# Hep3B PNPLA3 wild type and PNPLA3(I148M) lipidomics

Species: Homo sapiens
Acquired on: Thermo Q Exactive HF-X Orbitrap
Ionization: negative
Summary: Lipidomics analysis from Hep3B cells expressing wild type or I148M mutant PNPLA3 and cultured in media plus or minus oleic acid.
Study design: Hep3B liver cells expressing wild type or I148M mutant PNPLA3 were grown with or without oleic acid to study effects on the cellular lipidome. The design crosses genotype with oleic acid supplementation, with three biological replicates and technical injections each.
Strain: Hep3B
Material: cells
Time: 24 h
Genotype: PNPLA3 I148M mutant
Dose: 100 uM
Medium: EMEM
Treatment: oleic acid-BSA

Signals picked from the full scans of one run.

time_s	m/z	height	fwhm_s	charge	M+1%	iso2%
743	1064.6564	4.3e4	5	-	-	-
744	242.9432	1.9e5	29	-	-	-
744	960.6626	8.9e4	9	1	57	-
744	220.8771	5.3e4	14	-	-	-
745	812.5818	3.3e5	10	-	-	-
745	911.5721	1.3e5	4	-	-	-
745	239.0923	4.3e4	13	-	-	-
746	762.5670	4.0e5	8	1	46	-
746	946.5809	1.6e5	4	-	-	-
747	794.5638	4.1e5	4	-	-	-
747	801.6141	3.9e5	5	1	56	-
747	908.5207	3.8e5	5	-	-	-
747	1511.1642	2.3e5	4	-	-	-
747	914.5346	2.0e5	4	-	-	-
747	483.4415	1.7e5	3	-	-	-
747	562.5197	1.6e5	8	-	-	-
747	206.9722	1.2e5	21	-	-	-
748	1614.1654	1.7e5	4	1	77	-
749	1607.1271	3.5e5	4	-	-	-
750	784.9294	3.7e5	5	-	-	-
750	772.2702	3.7e5	5	-	-	-
752	201.4000	3.3e5	13	-	-	-
752	918.5544	3.1e5	7	-	-	-
752	1634.1425	4.2e5	7	-	-	-
752	813.2988	2.2e5	3	-	-	-
754	201.3945	4.1e5	12	-	-	-
755	1526.1120	3.4e5	10	-	-	-
755	809.5927	2.9e5	10	-	-	-
756	858.5273	3.1e5	6	-	-	-
757	302.8292	2.6e5	34	-	-	-
758	207.8986	2.8e5	16	-	-	-
758	875.5680	2.7e5	7	-	-	-
760	1658.1546	3.8e5	7	1	130	-
760	835.6059	2.8e5	10	-	-	-
760	207.9040	2.8e5	12	-	-	-
760	803.5647	2.2e5	8	-	-	-
761	824.6516	4.1e5	15	-	-	-
763	822.5646	3.3e5	20	-	-	-
763	847.5826	2.8e5	9	-	-	-
764	804.1621	4.1e5	6	-	-	-
764	831.0041	3.7e5	9	-	-	-
764	1684.1707	3.6e5	9	1	109	-
764	832.0570	3.3e5	10	-	-	-
764	888.5748	2.7e5	7	-	-	-
766	1649.1575	2.7e5	3	1	99	-
767	710.9685	3.3e5	7	-	-	-
767	716.8705	3.0e5	7	-	-	-
767	716.1668	2.8e5	7	-	-	-
768	1570.1031	1.8e5	10	-	-	-
769	716.8864	3.2e5	8	-	-	-
770	813.5452	3.8e5	11	-	-	-
770	1596.1177	2.9e5	4	-	-	-
772	856.5275	3.9e5	10	1	85	-
772	281.2490	2.8e5	13	-	-	-
773	1597.1200	2.3e5	7	-	-	-
774	737.6711	3.4e5	9	-	-	-
775	749.4864	4.1e5	6	-	-	-
775	826.5015	2.4e5	7	-	-	-
776	742.6639	4.1e5	6	2	112	-
776	742.3718	3.2e5	4	-	-	-
776	906.6213	2.2e5	12	-	-	-
777	781.5602	2.2e5	8	-	-	-
777	861.5465	3.5e5	3	-	-	-
777	1532.0742	3.1e5	5	1	97	-
779	701.5840	2.3e5	16	-	-	-
780	1514.1050	2.0e5	3	-	-	-
781	850.5012	3.2e5	9	1	63	-
781	903.5167	2.0e5	12	-	-	-
781	302.8319	1.8e5	9	-	-	-
782	1576.1333	2.5e5	9	1	100	-
782	303.2329	1.8e5	9	-	-	-
784	582.5294	3.8e5	7	-	-	-
784	1559.0918	2.2e5	6	-	-	-
784	481.3322	1.8e5	16	-	-	-
784	902.5149	4.1e5	11	-	-	-
784	664.5144	2.6e5	9	-	-	-
784	1484.0690	2.5e5	7	1	97	-
784	760.5146	1.6e5	36	-	-	-
785	784.5120	2.4e5	6	1	38	-
785	652.5129	1.6e5	4	-	-	-
785	1574.1339	1.6e5	5	1	66	-
785	1583.1009	1.3e5	4	-	-	-
786	826.5609	2.7e5	16	1	66	-
786	650.5169	8.9e4	8	-	-	-
786	440.4188	7.8e4	9	-	-	-
786	207.6481	6.6e4	17	-	-	-
787	719.5333	1.8e5	8	-	-	-
787	934.5341	1.1e5	17	-	-	-
787	922.5129	9.1e4	4	-	-	-
788	843.5392	2.5e5	10	1	49	-
788	1327.8089	2.0e5	6	-	-	-
788	704.5236	1.4e5	10	-	-	-
788	866.5824	1.1e5	10	-	-	-
788	922.5803	1.1e5	6	1	77	-
788	1616.1821	9.9e4	14	-	-	-
788	1548.1170	8.0e4	10	-	-	-
789	831.0183	6.9e4	20	-	-	-
789	297.1621	6.0e4	17	-	-	-
790	764.5244	7.2e4	15	-	-	-
790	772.5759	6.2e4	17	-	-	-
